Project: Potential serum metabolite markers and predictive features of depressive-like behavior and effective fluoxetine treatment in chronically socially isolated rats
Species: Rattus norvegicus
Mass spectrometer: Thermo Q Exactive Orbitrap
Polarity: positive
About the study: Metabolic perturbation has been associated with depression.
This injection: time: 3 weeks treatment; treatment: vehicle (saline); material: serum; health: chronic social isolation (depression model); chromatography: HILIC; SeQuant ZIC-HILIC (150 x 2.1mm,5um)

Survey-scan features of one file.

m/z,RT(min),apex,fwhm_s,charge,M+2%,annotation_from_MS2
288.2525,6.18,2.8e6,13,1,-,
144.9819,6.18,1.9e6,52,-,-,
344.2785,6.24,3.5e6,13,1,-,
95.0602,6.24,3.2e6,313,-,-,C5H7N2+
252.0779,6.29,2.4e7,16,1,32,C13H15ClNO2+
81.0447,6.29,7.3e6,62,-,-,
221.0359,6.29,1.8e6,16,1,33,
209.0724,6.45,8.6e6,13,1,32,C12H14ClO+
226.0989,6.45,7.6e6,13,1,31,C12H17ClNO+
254.0936,6.51,5.5e7,23,-,-,C13H17ClNO2+
256.0906,6.51,1.8e7,23,1,1,
238.0625,6.56,7.3e6,16,1,29,C12H13ClNO2+
61.0398,6.56,5.5e6,42,-,-,
193.0412,6.56,2.0e6,16,1,27,C11H10ClO+
166.0721,6.61,8.9e6,13,-,-,
83.0602,6.67,1.6e8,23,-,-,
240.0782,6.67,1.6e8,23,1,32,
195.0568,6.67,1.3e7,33,1,31,C11H12ClO+
177.0463,6.67,9.3e6,23,1,30,C11H10Cl+
205.0411,6.67,7.6e6,16,1,30,C12H10ClO+
223.0516,6.67,4.9e6,19,1,32,C12H12ClO2+
151.0306,6.67,3.6e6,33,1,30,C9H8Cl+
166.0416,6.67,3.6e6,39,1,32,C9H9ClN+
125.0151,6.67,3.4e6,39,1,32,C7H6Cl+
222.0676,6.67,2.4e6,33,1,29,C12H13ClNO+
142.0775,6.67,2.3e6,23,1,3,
138.9943,6.67,2.1e6,19,1,29,
163.0306,6.67,2.1e6,19,1,26,C10H8Cl+
300.2888,6.72,6.5e6,13,1,-,
282.2783,6.72,3.1e6,13,-,-,
74.0600,6.72,2.6e6,20,1,-,
156.1381,6.78,2.4e6,13,1,-,
83.0602,6.83,1.9e8,43,1,-,
61.0398,6.83,6.5e6,10,1,-,
104.1068,6.83,3.7e6,13,1,-,
752.5565,6.89,2.3e6,13,1,-,
302.3045,6.89,2.1e6,13,-,-,
750.5413,6.89,2.1e6,13,-,-,
61.0398,6.94,6.2e6,10,1,-,
280.1383,6.94,3.8e6,13,1,-,C11H22NO7+
533.3243,6.94,2.4e6,13,-,-,
260.1849,7.00,2.5e6,14,-,-,
768.5514,7.00,1.8e6,14,1,-,
242.0936,7.05,5.8e6,17,1,31,
744.5522,7.11,1.8e6,13,1,19,
192.1592,7.17,8.1e6,17,1,-,Triisopropanolamine; C9H21NO3 [M+H]+
246.1695,7.22,5.9e7,10,1,1,
84.0635,7.22,8.5e6,43,-,-,
142.1224,7.22,5.8e6,17,1,-,C8H16NO+
262.2006,7.22,4.1e6,13,-,-,C13H28NO4+
61.0398,7.28,5.2e6,33,-,-,
267.1155,7.28,4.4e6,13,1,5,
116.1068,7.33,1.7e7,13,1,-,C6H14NO+
132.1017,7.33,2.8e6,23,-,-,
100.0755,7.39,5.6e6,89,-,-,
245.1854,7.39,2.1e6,17,-,-,
232.1539,7.50,1.3e8,13,1,1,C11H22NO4+
60.0446,7.50,2.1e6,106,-,-,
812.5414,7.50,1.8e6,13,1,17,
100.0755,7.61,6.8e6,13,1,-,
258.1077,7.61,2.9e6,13,-,-,
173.0918,7.67,4.2e6,27,-,-,
86.0962,7.67,3.1e6,17,1,-,C5H12N+
202.1070,7.72,9.4e6,13,-,-,C9H16NO4+
61.0398,7.78,5.1e6,33,-,-,
466.3286,7.83,8.0e6,10,1,-,
226.0816,7.83,5.7e6,13,1,-,C9H12N3O4+
132.1017,7.83,4.4e6,30,-,-,
112.0503,7.83,2.8e6,13,-,-,
104.1068,7.83,2.6e6,53,-,-,
464.3129,7.89,1.3e7,10,1,-,C23H47NO6P+
438.2970,7.89,1.2e7,10,1,-,
371.3259,7.89,2.5e6,13,-,-,Myristamidopropyl betaine; C21H43N2O3 [M]+
61.0398,7.94,3.9e6,34,-,-,
186.0580,7.94,2.4e6,13,1,-,C8H12NO2S+
526.2916,7.94,2.0e6,13,1,-,
343.2945,7.94,1.9e6,10,1,-,Lauramidopropyl betaine; C19H38N2O3 [M+H]+
218.1383,8.00,3.2e8,13,1,1,
83.0602,8.00,1.8e8,23,1,-,
482.3232,8.00,3.6e7,13,1,4,
160.1328,8.00,1.9e7,10,1,-,C8H18NO2+
502.2915,8.00,1.1e7,10,1,-,
480.3076,8.00,9.8e6,13,1,-,LPE 18:1; C23H46NO7P [M+H]+
338.0860,8.00,3.1e6,13,1,-,
229.1540,8.00,2.6e6,13,1,-,
454.2922,8.05,3.0e7,13,1,3,LPE 16:0; C21H44NO7P [M+H]+
478.2918,8.05,1.6e7,13,1,-,
207.1126,8.05,1.3e7,10,-,-,C11H15N2O2+
173.1283,8.11,4.9e7,10,-,-,C8H17N2O2+
167.0925,8.11,7.9e6,10,-,-,C7H11N4O+
132.1017,8.11,4.3e6,27,-,-,C6H14NO2+
180.1453,8.11,2.8e6,10,-,-,
466.3284,8.11,1.8e6,10,-,-,
830.5679,8.17,1.5e7,10,1,-,
72.0808,8.17,6.0e6,10,-,-,
546.2814,8.17,2.6e6,37,-,-,
810.6000,8.22,1.1e8,10,1,14,C46H85NO8P+
808.5835,8.22,4.8e7,10,1,-,
806.5684,8.22,3.8e7,10,1,-,PC 38:6; C46H80NO8P [M+H]+
834.5988,8.22,2.2e7,14,1,-,C48H85NO8P+
836.6128,8.22,1.1e7,14,1,27,
766.5730,8.22,2.7e6,17,1,-,
824.6142,8.22,2.4e6,10,-,-,
83.0602,8.28,1.5e8,46,-,-,
782.5687,8.28,1.2e8,14,1,-,
796.5829,8.28,5.4e6,14,-,-,C45H83NO8P+
794.6037,8.28,3.8e6,14,1,-,
780.5526,8.28,2.5e6,14,1,-,
786.5988,8.34,7.5e7,10,1,14,PC 36:2; C44H84NO8P [M+H]+
784.5812,8.34,4.9e7,13,1,-,
798.5618,8.34,4.4e6,17,1,-,
768.5872,8.34,3.6e6,13,1,-,
86.9505,8.34,2.8e6,10,-,-,
826.5923,8.34,2.7e6,13,1,-,
758.5681,8.39,2.0e8,13,1,26,PC 34:2; C42H80NO8P [M+H]+
166.0845,8.39,6.4e6,17,-,-,Phenylalanine; C9H11NO2 [M+H]+
756.5517,8.39,4.6e6,13,1,-,
744.5517,8.39,4.3e6,10,1,-,
772.5826,8.39,4.3e6,13,1,-,
120.0805,8.45,3.1e8,13,1,-,C8H10N+
176.1130,8.45,5.6e7,13,-,-,
129.1043,8.45,4.1e7,13,-,-,
167.0892,8.45,3.7e7,13,-,-,
734.5672,8.45,2.6e7,13,1,11,
118.0649,8.45,1.8e7,13,1,-,
144.0804,8.45,1.4e7,13,-,-,C10H10N+
76.0755,8.45,1.1e7,13,-,-,
732.5516,8.45,6.2e6,13,1,-,
104.1096,8.45,5.7e6,13,-,-,
151.1437,8.45,4.5e6,13,-,-,C6H19N2O2+
175.1097,8.45,4.2e6,13,-,-,
746.6030,8.45,3.8e6,10,1,8,
730.5358,8.45,3.7e6,10,1,-,
802.5925,8.45,3.2e6,13,1,16,
128.1009,8.45,2.8e6,13,-,-,
861.6661,8.45,2.8e6,10,-,-,
706.5358,8.45,2.2e6,13,1,-,
800.5753,8.45,2.2e6,13,1,-,
131.0488,8.45,1.9e6,13,-,-,
720.5510,8.45,1.9e6,13,1,-,
104.1067,8.50,6.2e8,13,1,-,
105.1100,8.50,3.5e7,13,1,-,
774.5618,8.50,7.9e6,13,1,-,
60.0809,8.50,2.6e6,13,-,-,
720.5869,8.50,2.0e6,13,1,-,
132.1016,8.61,1.0e9,10,1,-,C6H14NO2+
204.1225,8.61,2.1e8,26,1,1,Acetylcarnitine; C9H17NO4 [M+H]+
133.1048,8.61,6.9e7,10,1,-,
139.1186,8.61,5.7e7,10,-,-,
209.0914,8.61,1.1e7,10,-,-,Kynurenine; C10H12N2O3 [M+H]+
159.1123,8.61,9.7e6,13,1,-,C7H15N2O2+
830.5512,8.61,2.5e6,13,1,22,
138.1153,8.61,2.4e6,10,-,-,
173.1279,8.61,1.9e6,20,-,-,
114.0659,8.66,3.5e8,10,1,-,
86.0962,8.66,1.5e8,23,1,-,
132.0969,8.66,6.2e6,20,-,-,
84.0636,8.66,4.7e6,26,1,-,
61.0398,8.66,2.2e6,43,-,-,
133.0985,8.66,2.1e6,13,-,-,
341.1555,8.72,5.9e7,13,-,-,
238.0986,8.72,1.0e7,36,1,31,Ketamine; C13H16ClNO [M+H]+
81.0446,8.72,7.6e6,96,-,-,C4H5N2+
805.6188,8.72,3.2e6,10,-,-,
112.0503,8.77,2.7e8,10,1,-,
228.0971,8.77,5.7e7,10,1,-,Deoxycytidine; C9H13N3O4 [M+H]+
86.0961,8.77,1.9e7,10,-,-,
113.0472,8.77,3.2e6,10,-,-,
807.6336,8.77,2.4e6,13,1,-,
813.6816,8.83,2.8e7,13,1,22,SM 42:2;O2; C47H93N2O6P [M+H]+
811.6661,8.83,1.5e7,13,1,-,
92.1100,8.83,8.0e6,13,-,-,
809.6503,8.83,2.5e6,13,1,-,
799.6665,8.83,2.1e6,17,1,-,C46H91N2O6P [M+H]+
146.1172,8.88,2.5e7,10,1,-,C7H16NO2+
785.6502,8.88,4.3e6,13,1,-,
787.6660,8.88,3.4e6,17,1,10,
801.6813,8.88,2.1e6,17,1,-,
729.5883,8.88,2.1e6,10,-,-,
703.5734,8.94,1.0e8,13,1,10,
126.0659,8.94,2.4e7,10,-,-,
258.1077,8.94,1.8e7,10,-,-,
701.5573,8.94,1.2e7,13,1,-,SM 34:2;O2; C39H77N2O6P [M+H]+
731.6037,8.94,3.3e6,13,1,-,SM 36:1;O2; C41H83N2O6P [M+H]+
123.0550,8.94,2.1e6,13,-,-,
203.1386,8.94,2.0e6,13,1,-,
188.0703,8.99,4.0e8,10,1,-,
205.0967,8.99,3.6e8,10,1,-,
118.0649,8.99,2.5e7,10,-,-,C8H8N+
132.0805,8.99,1.3e7,10,-,-,
170.0596,8.99,8.6e6,10,-,-,
143.0726,8.99,4.7e6,10,-,-,
147.0630,8.99,3.2e6,10,-,-,
130.0648,8.99,2.9e6,10,-,-,
83.0602,9.05,1.4e8,36,-,-,
171.1125,9.05,6.0e6,13,-,-,
608.4638,9.05,2.7e6,10,-,-,
606.4480,9.05,2.2e6,10,-,-,
524.3705,9.10,2.8e8,13,1,5,LPC 18:0; C26H54NO7P [M+H]+
544.3393,9.10,2.5e8,13,1,5,LPC 20:4; C28H50NO7P [M+H]+
568.3384,9.10,1.9e7,10,1,-,LPC 22:6; C30H50NO7P [M+H]+
550.3858,9.10,9.8e6,13,1,-,LPC 20:1; C28H56NO7P [M+H]+
570.3545,9.10,9.3e6,13,1,-,
538.3858,9.10,7.4e6,13,1,-,LPC 19:0; C27H56NO7P [M+H]+
548.3702,9.10,7.0e6,13,1,-,
184.0729,9.10,6.4e6,16,-,-,C5H15NO4P+
572.3702,9.10,3.9e6,13,1,-,
60.4802,9.10,2.2e6,13,-,-,
520.3393,9.16,2.0e8,16,1,-,LPC 18:2; C26H50NO7P [M+H]+
522.3550,9.16,1.2e8,13,1,-,LPC 18:1; C26H52NO7P [M+H]+
510.3546,9.16,1.7e7,13,1,5,
150.0577,9.16,3.1e6,16,-,-,Methionine; C5H11NO2S [M+H]+
496.3015,9.21,3.0e6,16,-,-,
496.3091,9.21,1.8e6,16,-,-,
496.3395,9.27,4.6e8,16,1,5,LPC 16:0; C24H50NO7P [M+H]+
494.3234,9.27,2.4e7,13,1,-,
133.0316,9.27,1.4e7,13,-,-,C5H9O2S+
156.0718,9.27,1.4e7,13,-,-,
151.0614,9.27,4.3e6,13,-,-,
152.0538,9.27,3.5e6,13,-,-,
104.0527,9.27,3.2e6,13,-,-,C4H10NS+
138.0483,9.27,2.6e6,13,-,-,
468.3078,9.32,4.9e7,10,1,3,LPC 14:0; C22H46NO7P [M+H]+
482.3234,9.32,2.4e7,13,1,4,
560.3332,9.32,6.3e6,13,1,-,
84.0635,9.32,6.0e6,23,-,-,
262.1642,9.32,2.8e6,13,-,-,CAR 5:0;O; C12H23NO5 [M+H]+
508.3752,9.38,1.9e7,13,1,-,
104.1068,9.38,4.1e6,16,-,-,
204.1226,9.38,4.0e6,13,1,-,Acetylcarnitine; C9H17NO4 [M+H]+
510.3919,9.38,3.0e6,10,-,-,
506.3593,9.38,2.4e6,13,1,-,C26H52NO6P [M+H]+
482.3596,9.43,3.3e7,10,1,4,
244.0922,9.43,2.8e7,10,1,-,
186.1121,9.43,9.4e6,10,-,-,C9H16NO3+
84.0635,9.43,5.5e6,13,-,-,
271.1392,9.43,4.7e6,13,1,-,C11H19N4O4+
536.3334,9.43,3.0e6,13,1,-,
112.0503,9.49,4.6e7,10,-,-,
160.0754,9.49,3.6e7,13,1,-,
177.1019,9.49,1.0e7,13,1,-,
141.0656,9.49,2.8e6,10,-,-,
198.0968,9.54,2.9e7,13,1,1,
150.1121,9.54,1.3e7,13,-,-,
95.0602,9.54,3.4e6,23,-,-,C5H7N2+
248.1484,9.54,3.2e6,19,1,-,CAR 4:0;O; C11H21NO5 [M+H]+
72.0805,9.54,1.8e6,20,-,-,
148.0964,9.60,8.8e6,10,1,-,Hydroxyisoleucine; C6H13NO3 [M+H]+
130.0859,9.60,8.1e6,10,1,-,
81.0446,9.60,7.6e6,26,-,-,
167.0480,9.60,6.0e6,13,1,-,C4H11N2O3S+
120.1016,9.60,2.2e6,10,-,-,
118.0860,9.65,5.5e8,13,1,-,C5H12NO2+
119.0893,9.65,2.9e7,13,1,-,
124.0997,9.65,2.9e7,10,-,-,
77.0911,9.65,5.3e6,10,-,-,
261.1436,9.65,4.4e6,13,1,-,C11H21N2O5+
294.1536,9.65,3.3e6,16,1,-,C12H24NO7+
96.0805,9.65,2.3e6,10,-,-,C6H10N+
72.0807,9.70,1.1e8,10,1,-,
141.1131,9.70,3.6e6,13,-,-,
118.0814,9.70,3.1e6,13,-,-,
315.1110,9.76,2.8e6,13,1,-,
119.0158,9.76,2.1e6,13,-,-,
158.1173,9.81,2.9e8,16,1,-,C8H16NO2+
157.0969,9.87,3.4e7,10,1,-,C7H13N2O2+
413.1364,9.87,8.1e6,10,1,-,
100.0754,9.87,4.3e6,42,-,-,
247.1281,9.87,2.5e6,13,-,-,C10H19N2O5+
158.1227,9.87,1.9e6,10,-,-,
83.0602,9.92,1.0e8,35,1,-,C4H7N2+
248.1485,9.92,3.6e6,13,1,-,CAR 4:0;O; C11H21NO5 [M+H]+
131.0811,9.97,1.2e7,13,1,-,C5H11N2O2+
81.0446,9.97,8.6e6,39,1,-,
144.1074,9.97,2.3e6,13,-,-,
144.1015,10.03,2.9e8,13,1,-,
182.0807,10.03,2.0e8,10,1,-,Tyrosine; C9H11NO3 [M+H]+
136.0753,10.03,6.6e7,10,1,-,C8H10NO+
165.0541,10.03,3.6e7,10,1,-,C9H9O3+
261.1799,10.03,3.3e7,13,-,-,
123.0436,10.03,3.2e7,10,1,-,
192.1078,10.03,2.4e7,10,-,-,
145.1048,10.03,2.2e7,13,1,-,
130.0859,10.03,2.0e7,10,1,3,C6H12NO2+
147.0436,10.03,1.3e7,10,-,-,C9H7O2+
145.0990,10.03,7.5e6,10,-,-,
118.0655,10.03,5.6e6,10,1,-,
174.0843,10.03,4.0e6,10,-,-,
287.1953,10.03,3.2e6,10,-,-,
257.1463,10.03,2.5e6,22,-,-,
121.0642,10.03,2.4e6,10,-,-,C8H9O+
118.0859,10.08,1.7e9,13,1,-,
235.1645,10.08,1.1e8,13,1,1,
119.0892,10.08,9.0e7,13,1,-,
119.0487,10.08,1.5e7,10,-,-,
130.0672,10.08,3.5e6,10,-,-,
91.0540,10.08,1.8e6,10,-,-,
138.0546,10.13,1.2e8,13,1,-,
198.0967,10.13,1.2e7,10,-,-,
140.0678,10.13,2.8e6,19,-,-,
255.1330,10.13,2.3e6,10,-,-,
116.0704,10.24,9.2e8,13,1,-,C5H10NO2+
117.0736,10.24,5.3e7,10,1,-,
177.1341,10.24,7.5e6,13,1,-,
231.1333,10.24,5.0e6,10,1,-,C10H19N2O4+
60.0558,10.24,3.8e6,10,1,-,
75.0755,10.24,2.4e6,10,-,-,
70.0651,10.29,4.4e7,13,-,-,
104.0704,10.29,1.3e7,10,1,1,
116.0660,10.29,4.3e6,13,-,-,
104.0704,10.35,4.6e7,10,1,-,
119.0895,10.40,4.7e6,17,-,-,
60.0558,10.40,3.1e6,13,-,-,
84.0636,10.46,3.6e6,23,-,-,
95.0602,10.46,3.5e6,17,-,-,
141.1132,10.46,2.4e6,23,1,-,
62.0601,10.51,3.2e6,13,-,-,
81.0446,10.57,8.2e6,30,-,-,
84.9110,10.68,6.3e6,10,-,-,
62.0601,10.68,3.0e6,10,-,-,
83.0602,10.73,7.4e7,23,-,-,
79.9895,10.73,2.4e7,10,1,20,
164.1162,10.73,5.8e6,17,1,-,
162.1193,10.73,5.6e6,17,-,-,
162.1178,10.73,4.7e6,17,-,-,
162.1213,10.73,2.5e6,20,-,-,
323.2165,10.73,2.2e6,10,-,-,
163.1154,10.79,7.3e7,17,1,1,
200.0679,10.79,5.3e7,13,1,7,
162.1051,10.79,6.1e6,17,-,-,
162.1067,10.79,5.3e6,13,-,-,
208.8835,10.79,5.0e6,16,-,-,
626.6913,10.79,3.3e6,10,-,-,
162.1031,10.79,2.4e6,17,-,-,
122.9243,10.84,5.1e7,16,1,16,
79.9896,10.84,5.0e7,16,1,10,
290.8464,10.84,3.2e7,13,1,26,
206.8854,10.84,2.3e7,13,-,-,
458.7688,10.84,8.5e6,13,-,-,
542.7302,10.84,6.0e6,10,-,-,
374.8075,10.84,5.5e6,13,-,-,
460.7668,10.84,3.4e6,13,-,-,
544.7283,10.84,3.1e6,13,-,-,
376.8055,10.84,2.1e6,13,-,-,
710.6519,10.84,1.9e6,10,-,-,
189.1230,10.95,1.8e6,10,-,-,
157.0971,11.01,2.5e7,13,1,-,
229.1542,11.06,1.8e7,19,1,-,C11H21N2O3+
265.1111,11.06,1.5e7,13,1,4,Thiamine; C12H17N4OS [M]+
238.0987,11.06,9.4e6,42,1,31,Ketamine; C13H16ClNO [M+H]+
122.0711,11.06,6.1e6,13,1,-,C6H8N3+
143.0813,11.06,3.5e6,13,-,-,
144.0475,11.06,2.9e6,13,-,-,
100.0755,11.06,2.1e6,29,-,-,
118.0860,11.12,7.1e6,29,1,-,
141.0655,11.12,4.4e6,10,-,-,C6H9N2O2+
74.0963,11.12,1.8e6,29,-,-,
126.0217,11.17,2.6e8,13,1,5,
83.0602,11.17,8.1e7,55,-,-,
251.0359,11.17,2.1e7,13,-,-,
188.1025,11.17,1.2e7,13,1,-,C7H14N3O3+
143.0482,11.17,1.0e7,13,-,-,
167.0481,11.17,9.6e6,13,-,-,C4H11N2O3S+
90.0547,11.17,6.8e6,13,-,-,
95.0602,11.17,3.2e6,52,-,-,C5H7N2+
148.0035,11.17,2.5e6,13,-,-,
147.0760,11.17,2.1e6,16,1,-,
127.0210,11.17,2.0e6,13,-,-,
132.0652,11.23,3.1e7,10,1,-,
219.1334,11.23,2.7e7,13,1,-,C9H19N2O4+
81.0446,11.23,7.6e6,39,-,-,C4H5N2+
217.1290,11.23,4.8e6,13,-,-,
215.0690,11.23,3.6e6,13,-,-,
117.0656,11.23,2.2e6,16,-,-,
100.0755,11.23,2.1e6,42,-,-,
120.0653,11.28,1.1e8,10,1,-,
94.0618,11.28,4.7e6,10,-,-,
125.0757,11.28,4.5e6,10,-,-,
241.1539,11.28,2.5e6,26,-,-,C12H21N2O3+
90.0548,11.33,2.4e8,13,1,-,
102.0547,11.33,7.6e6,13,-,-,
132.0765,11.39,5.9e8,13,1,-,
154.0583,11.39,5.3e7,10,1,-,
136.0477,11.39,2.7e7,10,-,-,
133.0797,11.39,2.7e7,13,1,-,
263.1454,11.39,1.4e7,10,-,-,C8H19N6O4+
175.1073,11.39,1.3e7,16,1,-,C7H15N2O3+
105.0417,11.39,1.2e7,13,-,-,
164.0290,11.39,8.0e6,13,-,-,
197.0892,11.39,5.6e6,13,1,-,
114.0660,11.39,4.5e6,10,1,-,C4H8N3O+
134.0184,11.39,3.9e6,10,-,-,
84.0637,11.39,3.6e6,19,-,-,
219.0711,11.44,4.2e6,13,-,-,
64.0159,11.49,2.3e8,13,1,-,
226.9512,11.49,1.7e8,29,1,-,
362.9257,11.49,5.3e7,29,1,2,
430.9132,11.49,5.1e7,29,1,3,
294.9384,11.49,3.7e7,29,1,2,
498.9006,11.49,3.6e7,26,1,-,
